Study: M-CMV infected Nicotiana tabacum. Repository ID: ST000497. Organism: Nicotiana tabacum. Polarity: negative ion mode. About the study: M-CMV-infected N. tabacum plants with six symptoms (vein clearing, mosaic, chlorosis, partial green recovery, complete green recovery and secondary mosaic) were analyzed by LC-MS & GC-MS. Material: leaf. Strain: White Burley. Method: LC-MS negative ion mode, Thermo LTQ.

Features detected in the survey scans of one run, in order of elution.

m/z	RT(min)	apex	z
295.5	5.76	6.9e3	-
318.6	5.77	3.2e6	1
636.8	5.77	1.2e5	-
635.8	5.77	4.9e4	-
594.2	5.77	2.6e4	1
580.2	5.77	2.3e4	1
664.5	5.77	2.0e4	1
315.9	5.77	1.9e4	-
157.2	5.77	1.4e4	-
764.6	5.77	1.4e4	1
650.7	5.77	1.1e4	1
663.6	5.77	1.0e4	-
722.5	5.77	7.9e3	-
317.9	5.77	1.2e6	-
637.6	5.77	1.9e5	1
316.9	5.77	1.5e5	-
186.1	5.77	4.6e4	-
649.8	5.77	1.1e4	-
364.4	5.77	8.5e3	1
402.3	5.77	8.2e3	-
352.5	5.77	8.0e3	1
755.4	5.77	7.4e3	-
452.4	5.78	2.4e4	1
763.8	5.78	1.0e4	-
387.5	5.78	8.3e3	1
924.7	5.79	1.1e4	-
667.4	5.80	1.1e4	1
791.7	5.80	8.2e3	1
106.2	5.80	8.0e3	-
395.0	5.80	2.5e4	1
634.8	5.80	1.7e4	-
314.3	5.80	1.5e4	1
184.1	5.80	1.5e4	-
679.4	5.80	1.3e4	1
277.4	5.80	1.0e4	1
751.5	5.80	9.6e3	-
515.3	5.80	9.3e3	1
283.4	5.81	2.6e6	1
712.6	5.81	2.1e4	1
629.2	5.81	2.0e4	1
